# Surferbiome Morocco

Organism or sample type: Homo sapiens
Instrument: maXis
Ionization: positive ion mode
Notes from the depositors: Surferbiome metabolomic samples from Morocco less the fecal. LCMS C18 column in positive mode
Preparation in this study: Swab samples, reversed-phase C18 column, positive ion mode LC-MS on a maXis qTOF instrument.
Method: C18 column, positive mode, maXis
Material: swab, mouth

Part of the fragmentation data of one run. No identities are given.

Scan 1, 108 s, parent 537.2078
142.125 (16), 188.127 (49), 199.068 (5), 210.079 (5), 223.090 (11), 225.022 (5), 225.110 (14), 227.822 (5), 243.125 (5), 272.056 (5), 284.189 (5), 331.800 (6), 337.105 (100), 338.112 (20)

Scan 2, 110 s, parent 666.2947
115.111 (11), 142.123 (24), 155.032 (7), 184.982 (6), 185.084 (17), 188.128 (100), 189.129 (22), 265.135 (6), 302.176 (7), 311.133 (7), 317.122 (9), 318.131 (6), 351.135 (8), 353.077 (8)

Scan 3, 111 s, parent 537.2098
124.049 (5), 142.119 (8), 186.083 (6), 188.129 (34), 188.154 (5), 189.131 (10), 222.148 (5), 225.111 (8), 241.114 (5), 337.105 (100), 338.108 (21), 339.102 (6), 382.089 (5), 407.127 (5)

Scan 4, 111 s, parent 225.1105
98.957 (44), 101.061 (43), 105.052 (50), 113.971 (42), 123.080 (41), 133.114 (43), 134.012 (44), 139.071 (43), 141.060 (43), 151.038 (45), 189.133 (53), 207.106 (78), 207.167 (45), 225.109 (100)

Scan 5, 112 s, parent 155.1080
92.860 (100), 95.052 (94), 95.933 (82), 99.044 (86), 106.035 (70), 109.063 (70), 109.101 (93), 112.111 (86), 115.075 (87), 125.087 (72), 128.142 (99), 137.093 (93), 139.076 (82), 140.053 (99)

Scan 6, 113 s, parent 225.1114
99.041 (33), 114.975 (19), 129.051 (21), 151.038 (20), 151.079 (20), 164.119 (22), 175.066 (19), 178.160 (20), 179.107 (23), 189.098 (22), 207.099 (24), 207.137 (29), 217.037 (20), 225.109 (100)

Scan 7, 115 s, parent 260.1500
100.041 (23), 108.087 (15), 146.044 (100), 163.115 (16), 181.082 (15), 201.044 (15), 207.136 (22), 209.128 (15), 214.143 (25), 225.108 (20), 225.132 (20), 227.093 (16), 242.180 (44), 260.148 (95)

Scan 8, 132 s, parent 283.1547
99.045 (34), 105.068 (25), 170.119 (30), 183.105 (41), 197.014 (21), 209.117 (34), 226.139 (27), 247.130 (32), 248.166 (21), 265.150 (54), 265.188 (27), 266.146 (21), 267.160 (25), 283.152 (100)

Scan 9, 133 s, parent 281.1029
95.085 (75), 127.043 (74), 149.056 (46), 160.054 (50), 174.115 (48), 185.082 (100), 187.104 (65), 203.107 (73), 212.037 (57), 223.057 (73), 251.123 (52), 263.091 (80), 279.117 (53), 281.100 (53)

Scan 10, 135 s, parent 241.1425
95.052 (36), 123.081 (24), 127.074 (30), 140.046 (31), 143.107 (26), 181.045 (31), 181.085 (29), 183.102 (30), 187.124 (23), 195.104 (24), 199.056 (46), 207.139 (25), 223.094 (30), 241.142 (100)

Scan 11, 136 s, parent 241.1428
93.070 (27), 95.053 (18), 95.082 (17), 99.044 (20), 130.065 (18), 141.090 (19), 154.023 (18), 164.081 (24), 177.060 (17), 196.175 (27), 207.102 (23), 223.132 (22), 225.153 (17), 241.141 (100)

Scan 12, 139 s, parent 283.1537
131.087 (13), 133.102 (16), 172.065 (15), 183.067 (13), 191.111 (16), 206.076 (11), 209.121 (15), 247.135 (15), 249.146 (17), 259.027 (11), 265.148 (29), 265.197 (21), 267.161 (22), 283.153 (100)

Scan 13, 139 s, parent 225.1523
95.049 (33), 99.046 (23), 123.118 (26), 125.095 (24), 140.045 (34), 155.070 (45), 169.085 (24), 181.049 (59), 207.069 (23), 207.101 (28), 207.147 (100), 209.084 (44), 209.117 (24), 209.155 (34)

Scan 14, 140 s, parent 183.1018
85.100 (12), 86.066 (13), 95.085 (21), 105.068 (12), 121.102 (24), 123.080 (25), 125.061 (29), 137.092 (14), 138.140 (11), 152.044 (12), 155.071 (16), 159.969 (12), 170.976 (12), 183.100 (100)

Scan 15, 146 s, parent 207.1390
91.059 (28), 105.035 (30), 115.113 (31), 120.080 (29), 121.062 (46), 136.080 (32), 149.056 (28), 149.095 (51), 150.100 (44), 155.113 (28), 168.075 (27), 177.044 (30), 187.064 (29), 207.136 (100)

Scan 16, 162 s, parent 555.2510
181.050 (100), 199.060 (15), 219.102 (31), 266.111 (15), 295.127 (79), 337.100 (16), 343.102 (20), 407.181 (14), 425.189 (70), 426.192 (31), 537.247 (19), 552.311 (26), 553.315 (16), 555.256 (24)

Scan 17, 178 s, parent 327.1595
127.112 (26), 131.048 (24), 133.064 (31), 137.061 (90), 151.078 (26), 163.079 (46), 175.077 (26), 181.083 (31), 275.199 (29), 293.143 (27), 295.130 (42), 325.165 (36), 325.209 (27), 327.156 (100)

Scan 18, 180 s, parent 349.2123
111.080 (11), 170.119 (100), 171.121 (17), 190.086 (13), 191.090 (14), 192.100 (14), 218.083 (11), 236.093 (22), 237.093 (13), 268.155 (34), 295.188 (9), 315.187 (11), 332.180 (9), 349.213 (69)

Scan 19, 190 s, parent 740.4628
133.085 (30), 181.104 (24), 183.104 (17), 313.092 (15), 345.134 (15), 352.885 (17), 373.191 (14), 397.244 (15), 413.220 (20), 424.157 (18), 425.207 (20), 703.415 (15), 723.441 (21), 740.460 (100)

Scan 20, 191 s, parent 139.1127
79.057 (13), 97.111 (20), 111.115 (17), 121.102 (38), 124.055 (21), 139.111 (100)

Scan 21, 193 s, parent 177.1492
85.967 (12), 87.043 (26), 94.073 (43), 95.092 (37), 101.097 (100), 116.078 (34), 124.961 (55), 131.106 (38), 132.853 (15), 134.091 (32), 141.088 (41), 151.085 (23), 159.138 (38), 168.896 (36)

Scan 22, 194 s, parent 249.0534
109.105 (17), 122.058 (22), 125.094 (19), 145.108 (25), 153.085 (18), 160.988 (35), 161.090 (20), 184.072 (18), 189.120 (19), 191.111 (20), 193.171 (21), 207.105 (20), 233.055 (21), 249.053 (100)

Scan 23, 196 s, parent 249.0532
93.075 (16), 123.081 (17), 124.081 (17), 145.104 (16), 169.125 (23), 186.038 (17), 187.102 (18), 189.129 (32), 210.073 (17), 219.103 (24), 230.068 (62), 233.162 (18), 244.801 (20), 249.052 (100)

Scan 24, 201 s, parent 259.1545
107.086 (35), 143.106 (57), 151.084 (35), 162.037 (37), 183.098 (45), 185.116 (46), 187.135 (53), 189.136 (37), 203.130 (52), 207.136 (52), 240.201 (35), 241.177 (48), 243.163 (46), 259.157 (100)

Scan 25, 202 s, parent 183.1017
81.073 (37), 95.088 (51), 105.035 (60), 106.042 (51), 119.082 (49), 123.074 (42), 125.059 (47), 133.068 (36), 137.096 (81), 147.120 (36), 155.178 (41), 165.096 (73), 165.128 (49), 183.099 (100)

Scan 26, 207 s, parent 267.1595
97.103 (16), 112.115 (12), 135.081 (22), 165.134 (12), 167.109 (19), 179.074 (12), 192.095 (12), 210.122 (12), 249.111 (15), 249.149 (14), 249.204 (16), 255.121 (14), 265.194 (13), 267.158 (100)

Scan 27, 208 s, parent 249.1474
81.074 (14), 116.082 (12), 123.089 (14), 147.116 (11), 165.122 (12), 170.060 (11), 179.063 (14), 199.045 (12), 215.108 (11), 219.089 (12), 233.169 (13), 236.145 (13), 238.092 (12), 249.148 (100)

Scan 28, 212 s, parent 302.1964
86.027 (17), 99.081 (17), 132.029 (64), 155.105 (25), 183.105 (21), 188.092 (56), 255.170 (80), 256.189 (67), 265.181 (19), 267.192 (23), 269.175 (23), 283.189 (31), 287.193 (17), 302.196 (100)

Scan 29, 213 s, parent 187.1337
75.027 (58), 81.073 (55), 96.093 (59), 101.045 (63), 107.085 (67), 123.116 (91), 138.063 (57), 150.102 (57), 153.134 (62), 163.116 (93), 165.078 (55), 166.094 (55), 169.123 (100), 187.132 (90)

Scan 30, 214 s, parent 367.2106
123.083 (21), 165.093 (18), 165.124 (19), 182.104 (17), 199.129 (16), 221.118 (16), 235.111 (16), 245.153 (19), 347.182 (17), 349.250 (17), 365.139 (25), 365.188 (26), 365.241 (21), 367.210 (100)

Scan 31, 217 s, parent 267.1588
94.067 (29), 99.082 (23), 109.100 (27), 163.074 (21), 174.066 (34), 183.100 (28), 190.064 (36), 203.141 (20), 209.119 (23), 223.179 (21), 249.110 (30), 249.149 (31), 254.108 (19), 267.158 (100)

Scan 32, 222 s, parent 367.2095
99.045 (7), 125.100 (5), 175.137 (8), 195.101 (100), 196.103 (7), 197.094 (8), 198.145 (6), 293.209 (6), 348.179 (6), 349.198 (8), 365.136 (12), 365.192 (24), 365.229 (8), 367.206 (22)

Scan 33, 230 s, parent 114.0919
83.336 (7), 114.091 (100)

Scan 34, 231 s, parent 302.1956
107.069 (43), 137.063 (43), 142.085 (80), 146.084 (43), 150.969 (40), 188.092 (100), 216.030 (42), 255.160 (47), 256.195 (57), 267.161 (66), 267.193 (89), 285.169 (87), 285.199 (49), 302.196 (66)

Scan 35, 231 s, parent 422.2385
125.098 (18), 149.058 (20), 163.077 (18), 165.088 (20), 167.065 (19), 213.113 (91), 217.108 (53), 227.130 (33), 231.124 (57), 245.138 (49), 387.200 (100), 388.207 (23), 403.220 (25), 420.265 (19)

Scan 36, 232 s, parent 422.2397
99.048 (21), 111.083 (25), 125.060 (29), 133.100 (23), 157.087 (35), 213.113 (40), 217.108 (41), 217.142 (20), 227.126 (29), 231.123 (48), 243.124 (22), 245.138 (43), 262.198 (23), 387.199 (100)

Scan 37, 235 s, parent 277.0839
121.064 (48), 125.099 (52), 134.098 (46), 137.107 (60), 173.125 (60), 189.063 (51), 202.109 (49), 230.109 (49), 241.726 (51), 243.181 (47), 245.079 (53), 247.118 (50), 268.187 (54), 277.082 (100)

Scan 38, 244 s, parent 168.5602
83.090 (27), 97.029 (27), 105.034 (100), 107.087 (30), 109.102 (26), 112.988 (23), 113.026 (24), 129.096 (24), 148.045 (36), 149.009 (27), 151.096 (35), 151.145 (26), 157.052 (31), 160.986 (26)

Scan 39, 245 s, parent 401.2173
125.095 (33), 167.106 (15), 225.279 (13), 227.128 (18), 244.114 (16), 251.200 (16), 258.105 (13), 270.241 (21), 282.131 (14), 365.232 (16), 381.216 (13), 384.269 (13), 399.296 (14), 401.219 (100)

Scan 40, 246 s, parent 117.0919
99.026 (72), 117.092 (100)

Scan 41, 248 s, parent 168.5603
99.084 (33), 105.032 (100), 105.050 (37), 109.030 (32), 123.112 (28), 147.037 (34), 148.041 (37), 149.051 (39), 151.074 (32), 151.150 (36), 152.005 (30), 157.050 (40), 159.045 (38), 166.055 (34)

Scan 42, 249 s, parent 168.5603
93.031 (43), 97.066 (77), 99.042 (57), 111.084 (50), 115.008 (51), 126.052 (59), 131.006 (48), 135.085 (46), 141.055 (50), 148.048 (53), 151.076 (100), 157.050 (77), 161.888 (46), 166.056 (46)

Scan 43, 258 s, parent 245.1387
75.008 (21), 94.073 (20), 97.101 (21), 132.986 (22), 144.112 (35), 163.149 (21), 165.065 (26), 191.054 (24), 209.164 (21), 212.113 (26), 227.162 (26), 229.051 (20), 234.100 (21), 245.138 (100)

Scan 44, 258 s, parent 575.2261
125.101 (8), 133.087 (9), 191.108 (8), 199.096 (7), 227.123 (7), 261.112 (45), 262.118 (9), 300.174 (7), 314.268 (13), 337.106 (100), 338.108 (19), 387.209 (8), 503.316 (9), 539.354 (9)

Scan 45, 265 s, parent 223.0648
85.066 (17), 87.976 (17), 109.069 (18), 135.081 (44), 143.105 (20), 165.088 (15), 168.016 (19), 189.125 (16), 191.005 (20), 207.033 (23), 207.110 (17), 207.139 (28), 209.023 (17), 223.062 (100)

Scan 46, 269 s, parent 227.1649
99.042 (9), 105.034 (30), 109.102 (15), 110.104 (9), 149.060 (100), 151.115 (15), 163.148 (9), 167.084 (9), 181.112 (9), 185.098 (9), 203.113 (23), 209.157 (18), 211.098 (35), 227.164 (16)

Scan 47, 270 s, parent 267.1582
93.070 (19), 109.102 (21), 123.043 (18), 135.119 (19), 141.135 (19), 179.004 (21), 195.144 (22), 205.212 (24), 229.195 (21), 243.149 (22), 249.155 (32), 249.189 (20), 254.117 (22), 267.157 (100)

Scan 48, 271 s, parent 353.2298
107.048 (17), 114.092 (15), 123.116 (15), 181.061 (16), 189.126 (15), 198.146 (15), 209.114 (22), 233.159 (18), 258.103 (16), 268.154 (15), 290.212 (15), 297.114 (16), 351.215 (56), 353.231 (100)

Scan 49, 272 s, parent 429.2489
95.050 (44), 97.102 (42), 123.083 (39), 127.076 (40), 151.111 (34), 177.094 (33), 227.136 (43), 298.269 (46), 377.270 (34), 393.260 (40), 395.282 (56), 411.225 (33), 427.232 (52), 429.247 (100)

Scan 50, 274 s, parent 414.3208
111.080 (29), 127.112 (29), 137.102 (28), 146.102 (32), 173.127 (29), 209.114 (37), 227.174 (29), 245.141 (38), 258.171 (71), 261.109 (40), 261.157 (30), 377.231 (48), 399.240 (28), 414.321 (100)

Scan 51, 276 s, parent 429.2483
97.102 (28), 119.084 (29), 125.096 (26), 139.111 (35), 163.115 (27), 164.081 (33), 171.101 (39), 189.109 (34), 227.125 (31), 377.273 (29), 395.277 (49), 413.251 (55), 427.253 (35), 429.251 (100)

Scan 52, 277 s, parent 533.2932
125.093 (69), 171.104 (75), 213.115 (100), 227.130 (82), 245.141 (77), 355.213 (88), 359.210 (99), 373.194 (85), 383.204 (77), 387.199 (82), 497.268 (89), 515.285 (82), 531.290 (68), 531.300 (89)

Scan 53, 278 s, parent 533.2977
125.096 (78), 143.109 (51), 163.112 (53), 205.152 (53), 261.115 (100), 309.206 (49), 327.186 (89), 337.100 (54), 343.184 (66), 369.227 (75), 497.273 (87), 515.288 (55), 530.328 (60), 531.382 (61)

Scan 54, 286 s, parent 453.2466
109.065 (23), 163.079 (18), 209.110 (27), 215.091 (19), 217.154 (18), 227.130 (20), 249.155 (18), 291.202 (18), 416.227 (20), 435.261 (20), 451.232 (29), 451.266 (36), 451.348 (33), 453.247 (100)

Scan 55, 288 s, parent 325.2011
90.058 (39), 107.086 (48), 157.106 (38), 191.109 (89), 205.123 (70), 209.127 (39), 220.079 (40), 251.194 (100), 288.211 (66), 289.182 (85), 306.219 (58), 307.191 (50), 321.143 (41), 323.257 (61)

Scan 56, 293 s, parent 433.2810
118.089 (18), 129.094 (8), 136.062 (100), 137.047 (91), 139.050 (13), 183.136 (10), 217.171 (8), 225.106 (8), 298.272 (12), 414.283 (8), 415.268 (8), 417.205 (9), 431.281 (9), 433.286 (85)

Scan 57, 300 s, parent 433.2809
127.109 (8), 133.064 (5), 134.070 (7), 136.061 (10), 137.046 (92), 138.049 (7), 233.081 (6), 234.145 (7), 298.272 (8), 415.271 (19), 416.276 (8), 431.238 (6), 431.272 (6), 433.282 (100)

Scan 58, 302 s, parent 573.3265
123.079 (29), 171.102 (18), 173.082 (17), 189.116 (25), 227.126 (60), 245.139 (25), 261.110 (50), 337.103 (100), 365.135 (32), 385.219 (33), 413.217 (39), 414.221 (21), 555.312 (65), 556.319 (28)

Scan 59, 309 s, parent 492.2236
89.059 (41), 95.082 (22), 105.033 (42), 117.093 (21), 125.095 (23), 149.024 (49), 149.064 (25), 163.076 (100), 175.111 (22), 221.115 (30), 237.077 (43), 341.100 (27), 397.216 (21), 475.300 (29)

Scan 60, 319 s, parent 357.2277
95.086 (16), 100.040 (23), 121.027 (19), 157.084 (25), 163.080 (26), 175.090 (29), 213.114 (28), 237.176 (17), 245.069 (20), 319.218 (20), 339.158 (16), 341.164 (19), 355.277 (20), 357.226 (100)

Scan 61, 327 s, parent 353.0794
105.034 (31), 122.080 (22), 149.060 (51), 149.135 (21), 185.147 (20), 192.068 (20), 205.152 (20), 209.161 (20), 263.100 (20), 277.203 (20), 283.084 (27), 337.237 (26), 351.344 (20), 353.081 (100)

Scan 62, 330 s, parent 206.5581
105.035 (100), 106.033 (13), 128.961 (15), 151.072 (13), 160.992 (22), 162.139 (13), 179.001 (63), 182.965 (12), 186.112 (19), 191.160 (12), 195.049 (41), 196.120 (31), 197.015 (25), 204.056 (14)

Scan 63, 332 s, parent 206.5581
105.033 (96), 106.037 (46), 129.042 (29), 149.134 (27), 160.991 (67), 164.071 (32), 165.799 (34), 179.009 (96), 183.003 (32), 194.098 (30), 195.050 (93), 196.125 (32), 197.020 (29), 204.052 (100)

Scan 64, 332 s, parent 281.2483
95.086 (100), 97.101 (68), 105.031 (53), 133.104 (68), 147.121 (71), 150.021 (68), 151.023 (42), 151.143 (73), 163.155 (43), 175.147 (46), 187.100 (45), 263.234 (90), 279.187 (54), 281.245 (75)

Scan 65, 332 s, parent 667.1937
147.082 (5), 184.078 (8), 263.167 (5), 337.104 (19), 338.109 (7), 353.080 (100), 354.082 (20), 355.079 (8), 355.210 (5), 373.222 (6), 629.322 (5), 664.377 (9), 665.374 (6), 665.417 (5)

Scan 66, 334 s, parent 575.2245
125.096 (5), 141.088 (5), 227.130 (15), 245.141 (9), 261.112 (41), 262.115 (7), 337.106 (100), 338.108 (23), 339.105 (5), 370.237 (5), 414.209 (5), 555.322 (5), 555.332 (5), 573.382 (5)

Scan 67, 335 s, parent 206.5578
84.118 (20), 94.067 (18), 95.090 (19), 105.033 (79), 105.051 (27), 160.991 (34), 178.998 (37), 186.043 (22), 187.115 (20), 190.169 (19), 195.050 (24), 196.122 (100), 202.120 (20), 204.045 (20)

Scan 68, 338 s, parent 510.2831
95.084 (9), 137.093 (8), 141.128 (7), 183.040 (7), 254.142 (9), 325.273 (100), 326.275 (15), 329.164 (7), 335.180 (9), 338.266 (14), 419.180 (7), 468.799 (8), 477.319 (8), 508.290 (9)

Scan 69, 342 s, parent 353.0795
97.046 (8), 97.103 (9), 121.102 (10), 133.101 (9), 135.084 (9), 181.152 (8), 207.110 (8), 225.059 (9), 272.199 (8), 277.158 (8), 294.278 (11), 351.121 (100), 351.178 (16), 353.076 (28)

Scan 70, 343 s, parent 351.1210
151.107 (10), 169.141 (8), 177.089 (8), 189.113 (8), 195.997 (9), 205.121 (8), 209.106 (9), 224.140 (9), 244.204 (7), 249.142 (7), 301.212 (8), 334.201 (8), 349.197 (16), 351.119 (100)

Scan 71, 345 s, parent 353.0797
97.104 (31), 133.089 (30), 143.140 (28), 151.113 (30), 176.064 (28), 274.148 (30), 313.185 (63), 331.196 (58), 332.184 (37), 351.122 (100), 351.180 (35), 351.206 (34), 351.284 (32), 353.079 (41)

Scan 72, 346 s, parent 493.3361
95.086 (11), 97.029 (15), 109.029 (33), 109.100 (18), 123.115 (10), 127.039 (29), 145.050 (68), 184.073 (23), 221.228 (12), 239.238 (24), 383.279 (58), 384.284 (22), 401.292 (100), 402.294 (23)

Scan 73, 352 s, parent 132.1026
85.066 (15), 86.095 (58), 87.102 (12), 116.060 (14), 121.970 (10), 132.101 (100)

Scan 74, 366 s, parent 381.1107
141.100 (6), 147.116 (9), 149.102 (6), 159.120 (6), 167.092 (6), 197.050 (7), 289.221 (6), 311.326 (7), 319.321 (6), 357.267 (6), 362.184 (6), 365.311 (6), 379.283 (9), 381.112 (100)

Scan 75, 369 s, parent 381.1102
97.064 (12), 103.049 (9), 109.100 (12), 119.086 (10), 125.098 (9), 159.120 (13), 222.186 (10), 240.167 (10), 250.211 (11), 307.266 (10), 342.282 (10), 366.285 (10), 379.288 (12), 381.110 (100)

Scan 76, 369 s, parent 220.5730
82.957 (15), 105.034 (100), 106.040 (17), 160.991 (21), 161.009 (17), 163.074 (31), 173.070 (17), 179.002 (15), 181.010 (19), 183.972 (15), 197.010 (28), 209.064 (71), 215.019 (23), 218.070 (41)

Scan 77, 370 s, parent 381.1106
88.118 (26), 145.099 (22), 151.117 (27), 172.171 (26), 195.121 (25), 195.141 (24), 225.150 (37), 276.238 (23), 285.117 (26), 323.158 (23), 339.195 (22), 347.260 (43), 370.719 (22), 381.109 (100)

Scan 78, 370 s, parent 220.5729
105.035 (100), 106.038 (22), 119.052 (24), 122.106 (25), 123.118 (27), 137.130 (27), 160.988 (27), 163.075 (40), 179.005 (30), 185.120 (29), 200.135 (30), 209.065 (23), 215.029 (24), 217.083 (23)

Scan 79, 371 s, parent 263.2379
95.086 (11), 107.085 (20), 109.100 (12), 111.132 (14), 121.107 (10), 133.104 (29), 147.118 (10), 163.112 (10), 166.170 (10), 189.164 (12), 245.226 (26), 245.245 (12), 254.177 (10), 263.236 (100)

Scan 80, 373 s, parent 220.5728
77.092 (44), 95.084 (33), 105.033 (100), 107.038 (36), 160.075 (39), 161.027 (46), 161.097 (48), 163.074 (64), 179.008 (37), 192.142 (53), 197.011 (42), 199.977 (35), 209.066 (32), 218.072 (37)

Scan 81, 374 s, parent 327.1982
85.099 (33), 98.991 (35), 104.062 (32), 105.071 (35), 117.056 (34), 117.073 (33), 143.104 (33), 161.133 (34), 185.029 (62), 187.189 (34), 198.098 (39), 227.195 (33), 256.130 (39), 327.201 (100)

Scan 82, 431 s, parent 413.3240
128.107 (4), 146.071 (4), 147.125 (5), 149.132 (5), 185.098 (6), 217.162 (4), 268.199 (4), 329.291 (4), 392.259 (4), 395.320 (5), 396.321 (5), 411.301 (9), 411.360 (12), 413.324 (100)

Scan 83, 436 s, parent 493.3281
89.059 (4), 133.091 (4), 135.117 (4), 141.095 (3), 169.086 (4), 177.109 (4), 283.177 (4), 362.260 (3), 457.337 (4), 463.278 (4), 473.359 (3), 479.393 (15), 491.330 (4), 493.329 (100)

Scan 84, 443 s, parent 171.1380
109.978 (14), 118.972 (5), 125.094 (12), 128.030 (15), 152.107 (7), 153.090 (13), 156.190 (13), 169.099 (7), 171.140 (100)

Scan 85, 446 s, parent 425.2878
81.071 (5), 113.102 (4), 121.029 (4), 131.087 (4), 153.094 (4), 180.991 (7), 195.127 (4), 213.173 (4), 269.187 (6), 295.266 (4), 409.345 (5), 412.390 (4), 423.360 (5), 425.288 (100)

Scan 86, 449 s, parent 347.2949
85.102 (35), 97.101 (41), 105.038 (36), 123.121 (36), 139.111 (42), 147.125 (37), 159.120 (41), 175.147 (42), 179.141 (66), 236.249 (38), 301.292 (100), 302.292 (42), 319.298 (78), 320.341 (38)

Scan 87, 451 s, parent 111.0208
87.016 (75), 88.008 (67), 89.001 (86), 96.007 (66), 97.013 (96), 99.014 (58), 100.012 (88), 109.021 (100)

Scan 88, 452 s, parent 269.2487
85.099 (63), 97.066 (73), 107.087 (56), 121.105 (100), 149.134 (60), 153.126 (50), 153.168 (53), 157.100 (66), 163.155 (52), 186.168 (59), 229.222 (53), 249.159 (62), 251.234 (93), 252.246 (73)

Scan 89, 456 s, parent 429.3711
84.869 (35), 109.102 (53), 119.084 (53), 177.127 (49), 177.166 (47), 189.128 (46), 239.183 (57), 298.290 (34), 313.283 (53), 393.354 (64), 411.362 (100), 412.359 (33), 413.394 (44), 429.368 (91)

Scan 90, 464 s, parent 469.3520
137.135 (26), 157.083 (33), 163.078 (43), 191.184 (32), 239.148 (27), 252.102 (27), 261.109 (28), 425.339 (31), 449.364 (46), 450.382 (53), 454.347 (40), 466.534 (100), 467.353 (35), 467.534 (52)

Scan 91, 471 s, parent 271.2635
87.042 (14), 90.050 (15), 97.068 (13), 103.075 (11), 109.102 (11), 126.134 (13), 143.114 (11), 149.060 (11), 151.074 (14), 153.131 (12), 157.120 (11), 171.140 (13), 267.263 (16), 271.262 (100)
